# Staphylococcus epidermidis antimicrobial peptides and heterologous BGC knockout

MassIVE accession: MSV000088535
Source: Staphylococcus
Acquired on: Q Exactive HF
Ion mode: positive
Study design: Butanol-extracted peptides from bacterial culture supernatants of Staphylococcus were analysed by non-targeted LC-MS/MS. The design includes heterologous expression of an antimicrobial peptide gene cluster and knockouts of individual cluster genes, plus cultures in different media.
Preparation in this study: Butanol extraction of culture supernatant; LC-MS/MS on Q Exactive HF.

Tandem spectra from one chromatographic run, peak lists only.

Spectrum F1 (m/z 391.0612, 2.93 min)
m/z, Intensity
154.0659, 120
162.0374, 95
178.0319, 147
179.0395, 277
204.0382, 93
218.2124, 116
218.2380, 204
257.0067, 106
258.0138, 427
271.0189, 100
283.0205, 313
295.0214, 420
303.3316, 85
312.9958, 205
313.0320, 158
327.0156, 90
345.0282, 999
363.0386, 271

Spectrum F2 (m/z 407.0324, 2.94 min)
m/z, Intensity
111.8864, 54
150.0238, 79
217.9043, 92
217.9300, 168
231.9708, 59
303.3195, 68
308.7954, 51
324.9818, 98
342.9893, 999
350.9951, 86
361.0010, 847
366.0059, 171

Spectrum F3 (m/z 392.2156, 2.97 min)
m/z, Intensity
219.1989, 115
346.0312, 133
350.9982, 355
379.7648, 56
392.2120, 999

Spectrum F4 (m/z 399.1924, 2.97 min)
m/z, Intensity
57.0386, 44
69.9074, 49
136.1219, 51
187.0641, 56
219.1952, 161
255.1130, 122
303.3362, 78
312.9551, 49
381.1822, 60
399.1922, 999

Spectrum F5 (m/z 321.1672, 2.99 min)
m/z, Intensity
98.9927, 37
219.1846, 150
230.1951, 42
250.2082, 43
303.3297, 37
321.1664, 999

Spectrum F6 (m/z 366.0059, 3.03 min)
m/z, Intensity
178.1590, 22
324.9783, 69
342.9898, 999
361.0003, 774
366.0064, 90

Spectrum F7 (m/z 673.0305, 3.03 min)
m/z, Intensity
82.9904, 39
278.6914, 40
303.3476, 65
327.0171, 144
345.0280, 999
363.0382, 246

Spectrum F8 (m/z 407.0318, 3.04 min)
m/z, Intensity
80.8992, 33
150.0232, 53
213.9620, 46
231.9722, 45
287.1453, 31
303.3387, 39
304.9742, 30
324.9834, 57
342.9897, 999
352.9865, 94
360.9997, 773
364.9879, 98
366.0063, 211

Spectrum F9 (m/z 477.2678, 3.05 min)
m/z, Intensity
62.0894, 52
99.9504, 57
303.3263, 127
350.9959, 128
354.3610, 58
365.0134, 127
477.2675, 999

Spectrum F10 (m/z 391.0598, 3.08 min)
m/z, Intensity
179.0400, 59
276.1748, 42
295.0238, 54
303.3253, 93
309.0065, 59
312.9965, 74
327.0169, 74
345.0284, 999
349.9466, 47
363.0380, 245

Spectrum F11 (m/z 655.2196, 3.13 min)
m/z, Intensity
86.0966, 72
93.0304, 57
218.2041, 269
227.0372, 71
229.0515, 155
243.0323, 72
245.0474, 599
255.0647, 72
267.0680, 999
285.0794, 437
303.3359, 92
342.9901, 118
349.1446, 363
360.9973, 105
367.1573, 304
385.1736, 90

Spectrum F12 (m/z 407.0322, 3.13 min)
m/z, Intensity
97.8678, 21
150.0219, 36
297.9963, 28
303.3282, 56
324.9776, 46
342.9901, 999
350.9953, 35
361.0003, 860
366.0054, 188

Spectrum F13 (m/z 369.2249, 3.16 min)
m/z, Intensity
183.0992, 22
213.0791, 22
229.0749, 100
233.0376, 22
241.1103, 30
247.0841, 33
251.0960, 23
269.1062, 178
287.1170, 35
303.3408, 26
327.0780, 78
333.1726, 95
345.0264, 36
345.9912, 44
350.9966, 31
351.1815, 157
364.0013, 105
369.2281, 999

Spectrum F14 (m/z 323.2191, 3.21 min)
m/z, Intensity
121.0647, 36
205.8724, 29
219.1762, 102
219.1979, 37
227.1059, 43
261.1816, 48
277.1427, 49
303.3183, 43
305.1713, 234
323.2194, 999

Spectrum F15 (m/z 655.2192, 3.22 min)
m/z, Intensity
72.9375, 49
201.0358, 55
219.1419, 160
227.0361, 79
229.0526, 164
245.0468, 681
255.0681, 45
257.0832, 79
267.0676, 999
267.0984, 77
271.0625, 85
273.0419, 53
275.0573, 67
285.0780, 518
342.9883, 139
349.1450, 462
361.0005, 179
367.1563, 265

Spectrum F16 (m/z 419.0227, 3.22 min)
m/z, Intensity
148.0216, 688
162.0376, 102
164.0164, 506
172.0214, 498
181.9774, 102
187.0326, 89
188.0406, 133
189.0479, 449
190.0325, 291
199.0330, 143
219.9978, 323
235.0093, 108
263.0042, 111
286.9808, 366
298.9803, 999
316.9919, 127
359.0016, 99
401.2514, 98

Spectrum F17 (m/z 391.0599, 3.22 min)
m/z, Intensity
68.9057, 50
219.1746, 184
222.0364, 56
258.0124, 57
295.0213, 68
309.0061, 90
327.0180, 125
345.0277, 999
363.0394, 320
368.0445, 73

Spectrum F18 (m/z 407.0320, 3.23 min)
m/z, Intensity
150.0233, 21
231.9715, 22
324.9811, 48
342.9898, 999
352.9839, 26
361.0001, 828
366.0054, 216

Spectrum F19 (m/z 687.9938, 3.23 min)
m/z, Intensity
64.9380, 23
93.9722, 27
174.1823, 24
219.1900, 77
254.0563, 65
262.7287, 24
324.9870, 23
341.9847, 40
342.9895, 238
355.9593, 61
359.9465, 44
359.9916, 59
360.9588, 23
361.0002, 170
377.9586, 999
383.9917, 275
400.9730, 43
402.0025, 154

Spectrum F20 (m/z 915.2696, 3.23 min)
m/z, Intensity
156.0681, 30
217.1241, 245
244.8466, 32
303.3304, 100
350.0028, 47
350.9585, 22
350.9975, 999
487.0857, 212
505.0968, 36
527.1175, 355
591.1789, 42
603.0383, 462
609.1924, 160
627.1999, 34

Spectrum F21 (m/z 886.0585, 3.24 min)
m/z, Intensity
149.0508, 36
149.8279, 40
292.0341, 145
303.3186, 110
303.3551, 55
594.0233, 979
616.0067, 999
617.0117, 81

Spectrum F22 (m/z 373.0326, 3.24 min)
m/z, Intensity
122.9986, 96
144.0423, 253
175.9639, 178
193.1701, 143
197.0872, 81
199.0015, 114
269.0463, 400
303.3084, 111
303.3414, 170
313.2000, 194
341.2218, 999
349.9989, 426
355.0194, 146
355.1889, 453
356.0301, 199
367.9951, 446
373.0340, 651

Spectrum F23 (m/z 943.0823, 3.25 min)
m/z, Intensity
303.3181, 28
309.0093, 54
327.0178, 102
345.0281, 999
363.0386, 325
368.0451, 22
369.0244, 22
579.0554, 87
923.6095, 20

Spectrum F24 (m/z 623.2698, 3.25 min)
m/z, Intensity
90.1036, 44
98.9761, 52
148.1909, 46
213.0961, 72
215.1139, 137
219.1134, 50
219.1780, 124
219.2001, 102
225.1308, 58
231.1077, 172
243.1439, 133
253.1281, 366
271.1386, 316
303.3244, 55
317.1956, 216
335.2066, 742
353.2171, 999
371.2274, 257

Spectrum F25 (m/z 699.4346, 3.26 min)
m/z, Intensity
213.0808, 23
229.0747, 155
241.1110, 39
247.0857, 57
251.0954, 43
269.1057, 214
287.1163, 48
303.3333, 30
333.1733, 124
350.9982, 130
351.1838, 222
352.9951, 28
369.1945, 999
387.2051, 270
410.2220, 28

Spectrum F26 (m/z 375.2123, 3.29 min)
m/z, Intensity
116.9660, 47
217.0821, 26
218.1474, 53
218.1727, 99
223.0422, 42
235.0445, 35
241.0550, 64
253.0556, 139
257.1109, 37
261.0603, 45
275.1242, 30
279.0701, 61
288.2935, 24
329.0505, 160
347.0610, 71
352.0002, 131
352.0686, 37
375.2128, 999

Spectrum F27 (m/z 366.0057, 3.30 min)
m/z, Intensity
136.1130, 24
146.0603, 55
147.0639, 28
178.1588, 175
179.1621, 127
188.0699, 48
189.0742, 41
245.0468, 31
250.1822, 25
268.1919, 45
294.2424, 105
324.9793, 96
342.9900, 999
343.0385, 32
360.9507, 50
361.0004, 791
366.0067, 92

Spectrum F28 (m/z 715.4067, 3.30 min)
m/z, Intensity
201.0358, 41
227.0374, 39
229.0530, 138
241.0512, 57
245.0473, 539
249.0577, 40
255.0681, 37
257.0834, 78
265.0518, 37
267.0677, 999
275.0577, 46
283.0622, 64
285.0781, 467
303.3288, 62
349.1459, 351
367.1559, 253
369.1943, 47
385.1713, 106

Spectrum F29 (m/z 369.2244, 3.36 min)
m/z, Intensity
56.9657, 75
213.0788, 125
229.0746, 638
231.0901, 116
239.0954, 91
241.1107, 182
247.0853, 313
251.0951, 189
255.0911, 97
257.1045, 60
259.1205, 119
269.1057, 999
287.1162, 222
303.3249, 82
327.0787, 196
333.1728, 611
351.1831, 820
369.2265, 996

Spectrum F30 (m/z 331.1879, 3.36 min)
m/z, Intensity
58.9165, 196
71.9254, 202
203.1065, 999
219.1691, 633
219.1933, 428

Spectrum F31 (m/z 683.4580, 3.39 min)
m/z, Intensity
213.0968, 143
215.1130, 44
217.0915, 87
217.1184, 68
231.1081, 144
241.0930, 52
243.1446, 113
253.1281, 289
271.1393, 175
303.3290, 46
317.1963, 168
335.2068, 637
353.1658, 30
353.2173, 999
358.2241, 27
371.2271, 345
394.2430, 45
642.3889, 29

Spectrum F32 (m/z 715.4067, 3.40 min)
m/z, Intensity
227.0357, 49
229.0519, 139
241.0521, 39
243.0310, 37
245.0469, 762
255.0675, 37
257.0823, 76
259.0623, 36
263.0587, 41
267.0675, 999
273.0415, 51
275.0568, 67
285.0782, 501
308.0957, 46
331.1350, 37
349.1458, 424
367.1564, 363
385.1669, 158

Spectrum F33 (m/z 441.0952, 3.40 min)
m/z, Intensity
60.0577, 29
86.0965, 30
108.9322, 34
114.1314, 37
218.8437, 136
317.2485, 33
336.3077, 30
339.0271, 369
441.0951, 999

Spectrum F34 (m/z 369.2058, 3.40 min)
m/z, Intensity
56.9655, 76
199.0645, 76
213.0791, 113
217.1849, 103
229.0749, 710
231.0908, 78
239.0951, 88
241.1102, 171
243.0901, 79
247.0853, 338
251.0952, 167
255.0904, 86
259.1203, 129
269.1059, 999
287.1167, 241
327.0797, 126
333.1734, 679
351.1834, 878

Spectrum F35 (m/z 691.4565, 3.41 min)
m/z, Intensity
57.0339, 61
173.8439, 51
176.0631, 46
217.0321, 219
217.0582, 122
253.9276, 49
262.7801, 50
303.3244, 142
353.2300, 999
361.2135, 219
377.9775, 54

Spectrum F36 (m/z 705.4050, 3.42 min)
m/z, Intensity
217.0829, 23
253.0545, 50
257.0655, 35
261.0589, 24
275.0753, 111
279.0721, 35
293.0868, 82
303.3415, 36
339.1440, 41
353.2338, 27
357.1544, 64
375.1635, 138
375.2115, 999
411.1617, 35
429.1773, 41
433.1855, 29
451.1980, 44
533.2736, 21

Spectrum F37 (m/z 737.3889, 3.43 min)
m/z, Intensity
53.9353, 46
59.0498, 53
74.0970, 189
84.8848, 51
219.1847, 120
267.0298, 228
289.0495, 999
303.3137, 58
307.0520, 51
353.2294, 212
389.1392, 128
407.1477, 119
501.7970, 45
620.8340, 56

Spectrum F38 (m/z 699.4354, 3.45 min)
m/z, Intensity
229.0747, 238
247.0852, 87
269.1054, 44
333.1740, 113
351.1845, 131
369.1949, 999
387.2047, 95
410.2217, 21

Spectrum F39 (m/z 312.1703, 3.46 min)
m/z, Intensity
86.0969, 136
130.0652, 294
141.1026, 55
143.0731, 110
144.0807, 876
154.0651, 242
156.0808, 89
171.0917, 290
172.0994, 49
182.0600, 999
183.0920, 72
199.0865, 300
267.1488, 147
284.1767, 50
295.1441, 78
297.0348, 46
303.3369, 77
312.1674, 513

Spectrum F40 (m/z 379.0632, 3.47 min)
m/z, Intensity
56.0375, 46
86.0603, 49
121.9258, 45
219.1249, 157
241.0487, 78
257.0266, 952
285.0216, 999
285.0556, 85
303.3229, 43
379.0631, 691

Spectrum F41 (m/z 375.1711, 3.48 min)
m/z, Intensity
116.9671, 59
173.0596, 68
174.0678, 172
253.0551, 84
284.8509, 55
311.1067, 264
339.1013, 517
347.7548, 58
357.1125, 310
375.1693, 999

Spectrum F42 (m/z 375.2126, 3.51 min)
m/z, Intensity
174.0677, 69
206.8578, 42
217.0811, 39
219.1705, 87
219.1949, 84
227.1619, 61
229.0559, 62
311.1062, 62
339.1008, 176
357.1110, 128
357.2043, 60
375.2129, 999

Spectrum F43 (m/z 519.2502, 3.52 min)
m/z, Intensity
99.9349, 145
107.0781, 135
133.9906, 150
139.0826, 169
171.0582, 132
219.1735, 299
219.1979, 345
273.1660, 136
389.1873, 414
436.2036, 154
445.1780, 198
447.2924, 999
501.2401, 197

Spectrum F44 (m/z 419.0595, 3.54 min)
m/z, Intensity
57.0704, 51
121.1141, 51
148.0221, 58
162.0376, 56
164.0154, 76
165.0241, 174
178.0321, 393
179.0396, 199
190.0682, 54
206.0629, 165
207.0711, 435
232.0780, 49
298.9801, 67
303.3246, 64
312.9975, 64
341.0266, 151
410.4536, 48
419.0591, 999

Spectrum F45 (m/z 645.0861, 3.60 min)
m/z, Intensity
66.9160, 46
91.9020, 48
94.0819, 51
130.0653, 124
178.0415, 123
200.9171, 48
221.0488, 69
257.0258, 218
263.0573, 145
284.1251, 51
287.0372, 999
299.0349, 589
303.3277, 140
574.5165, 50

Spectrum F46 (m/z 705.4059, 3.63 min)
m/z, Intensity
219.1822, 207
257.0653, 60
275.0754, 187
293.0854, 186
357.1489, 81
375.1633, 228
375.2107, 999
433.1854, 114
451.1971, 92
490.7403, 55
540.5740, 53

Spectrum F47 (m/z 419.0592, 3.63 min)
m/z, Intensity
57.0704, 67
148.0212, 53
163.0422, 52
164.0162, 136
165.0237, 124
178.0321, 249
179.0401, 254
190.0697, 84
206.0635, 241
207.0708, 570
214.0687, 67
256.0156, 65
303.3402, 82
312.9969, 115
329.0266, 66
341.0283, 297
359.0368, 67
419.0594, 999

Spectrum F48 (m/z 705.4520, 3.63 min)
m/z, Intensity
257.0652, 47
275.0755, 162
293.0858, 137
303.3238, 53
338.2629, 21
353.2299, 61
357.1550, 58
375.1636, 150
375.2115, 999
415.1727, 29
423.1997, 33
433.1848, 83
439.8758, 23
451.1952, 57
469.2053, 33
551.2804, 23
565.6031, 23
607.7772, 22

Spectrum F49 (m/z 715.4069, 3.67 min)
m/z, Intensity
72.9377, 36
229.0530, 145
237.0569, 44
245.0464, 37
249.0562, 43
257.0829, 198
265.0534, 45
267.0677, 999
268.0729, 44
271.0627, 39
283.0630, 50
285.0784, 555
303.3315, 123
308.0939, 50
349.1454, 164
367.1563, 412
385.1671, 587
386.1708, 58

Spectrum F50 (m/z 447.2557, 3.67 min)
m/z, Intensity
98.9758, 69
112.1194, 43
116.9862, 80
134.9966, 66
219.1759, 177
223.7850, 51
387.0596, 45
389.2501, 275
447.2556, 999

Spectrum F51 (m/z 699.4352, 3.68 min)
m/z, Intensity
213.0809, 24
218.7626, 68
241.1107, 75
251.0961, 46
255.0909, 50
259.1215, 49
269.1057, 253
287.1168, 41
333.1732, 40
351.1849, 122
369.1947, 999
387.2053, 286
410.2210, 37

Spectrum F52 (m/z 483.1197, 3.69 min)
m/z, Intensity
59.0499, 50
145.0756, 25
212.1184, 27
236.1174, 65
241.0050, 43
251.1301, 43
256.0169, 127
263.1290, 201
275.0947, 26
284.0945, 48
311.0703, 35
321.8169, 22
327.0993, 22
347.1519, 56
363.0770, 999
363.1301, 30
399.7902, 34
439.8424, 76

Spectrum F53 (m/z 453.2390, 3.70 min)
m/z, Intensity
128.1480, 36
171.0566, 220
177.1432, 40
184.0107, 39
217.2720, 157
228.0501, 40
281.0923, 50
299.1025, 84
301.1186, 212
303.3332, 81
323.1739, 85
385.2343, 38
435.2283, 84
453.2414, 999

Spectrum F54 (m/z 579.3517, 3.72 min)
m/z, Intensity
64.9441, 53
75.9454, 52
218.0134, 245
257.0399, 55
303.3373, 74
377.9195, 52
379.3515, 57
463.0055, 55
521.3260, 103
579.3478, 999

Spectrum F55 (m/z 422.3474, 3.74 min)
m/z, Intensity
55.0218, 185
57.0707, 242
60.8907, 205
74.0969, 634
206.0638, 325
207.0698, 791
208.0746, 977
217.0622, 518
217.0879, 999
235.2180, 296
303.3176, 470
303.3523, 305
333.0128, 225
344.0260, 354
418.2573, 219

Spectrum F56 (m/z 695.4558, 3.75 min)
m/z, Intensity
54.0219, 50
98.1035, 54
145.1847, 52
217.0138, 120
217.0392, 300
303.3348, 102
315.0569, 54
599.2283, 58
695.4542, 999

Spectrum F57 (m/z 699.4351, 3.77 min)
m/z, Intensity
118.1373, 28
229.0750, 32
241.1115, 55
251.0950, 39
255.0899, 39
257.1048, 32
259.1218, 54
269.1057, 227
303.3366, 41
333.1748, 81
351.1839, 155
369.1950, 999
387.2056, 506

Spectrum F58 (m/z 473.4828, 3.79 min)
m/z, Intensity
69.0364, 57
96.0660, 54
101.9486, 64
217.0223, 459
226.2527, 999
254.2836, 916
303.3234, 95
396.2464, 63
473.4803, 165

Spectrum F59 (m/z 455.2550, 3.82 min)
m/z, Intensity
273.0208, 52
273.8510, 35
325.1926, 102
419.2486, 154
450.5415, 50
455.2572, 999

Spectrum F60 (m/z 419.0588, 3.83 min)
m/z, Intensity
57.0706, 452
148.0216, 275
164.0166, 223
165.0243, 999
171.0623, 51
172.0207, 76
178.0315, 51
181.0284, 65
189.0476, 81
190.0325, 76
219.9985, 86
263.0029, 70
286.9798, 140
298.9803, 433
303.3259, 71
316.9921, 86
335.0015, 84
419.0602, 584

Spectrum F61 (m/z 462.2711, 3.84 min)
m/z, Intensity
70.0657, 21
71.0862, 28
136.0618, 999
193.1220, 260
209.1280, 27
219.1752, 61
219.1983, 24
303.3392, 23
361.4276, 20
462.2699, 140

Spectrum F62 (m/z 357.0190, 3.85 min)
m/z, Intensity
91.0580, 320
151.8229, 309
151.9453, 394
164.0701, 396
209.2014, 497
219.1757, 999
243.0042, 362
243.1849, 547
256.0160, 406
287.0055, 366
297.8856, 321
357.0199, 543

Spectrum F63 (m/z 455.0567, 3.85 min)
m/z, Intensity
94.9420, 162
122.0040, 133
134.0706, 142
139.0849, 262
171.0560, 154
217.8699, 643
257.2657, 144
265.3043, 139
273.0215, 999
301.0170, 501
303.3242, 280
325.1918, 944
419.2471, 613
423.3501, 151
437.2486, 238
455.0583, 574

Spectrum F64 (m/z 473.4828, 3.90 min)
m/z, Intensity
72.9798, 41
73.9411, 34
95.9434, 41
141.9640, 37
226.2527, 999
254.2840, 867
303.3299, 172
310.3084, 46
473.4830, 172

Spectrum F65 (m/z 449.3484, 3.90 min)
m/z, Intensity
57.0705, 118
74.0970, 908
209.1279, 29
292.2014, 39
293.1858, 47
302.1859, 81
376.2591, 999

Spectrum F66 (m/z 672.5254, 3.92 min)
m/z, Intensity
57.0705, 102
59.0498, 233
74.0971, 999
117.0917, 41
303.3141, 56
303.3474, 88
320.6731, 45

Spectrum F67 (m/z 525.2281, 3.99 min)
m/z, Intensity
56.0106, 64
101.8664, 53
136.1820, 50
256.1687, 132
303.3162, 84
419.1676, 72
481.1662, 105
495.1784, 119
525.2239, 999

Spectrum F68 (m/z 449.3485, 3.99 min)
m/z, Intensity
57.0705, 122
74.0970, 997
209.1283, 30
292.2016, 36
293.1857, 47
302.1860, 87
376.2591, 999
449.3491, 26

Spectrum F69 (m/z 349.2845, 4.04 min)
m/z, Intensity
177.0654, 28
191.1539, 25
219.1855, 121
235.2172, 148
303.3318, 77
321.9708, 20
333.9879, 19
349.2846, 999

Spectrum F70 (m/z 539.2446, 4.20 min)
m/z, Intensity
60.9288, 61
116.9224, 62
166.0321, 55
219.1762, 241
219.1985, 81
242.1523, 68
256.1688, 179
285.2096, 104
303.3195, 73
366.8983, 63
495.1791, 72
509.1982, 197
539.2449, 999

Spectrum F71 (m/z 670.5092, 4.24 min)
m/z, Intensity
57.0706, 67
59.0499, 89
74.0970, 999
82.0601, 54
219.2786, 200
303.3567, 59
360.7511, 67
516.8370, 68
670.4998, 116

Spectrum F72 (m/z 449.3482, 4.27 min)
m/z, Intensity
57.0705, 101
74.0969, 909
209.1281, 29
292.2014, 35
293.1856, 41
302.1859, 79
376.2589, 999
449.3491, 22

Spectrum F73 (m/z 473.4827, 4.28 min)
m/z, Intensity
226.2528, 999
254.2840, 957
303.3239, 31
473.4821, 199

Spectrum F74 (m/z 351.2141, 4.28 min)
m/z, Intensity
72.0398, 36
115.8412, 40
219.1747, 144
221.1147, 106
237.2331, 63
303.3363, 53
333.1717, 48
351.2159, 999
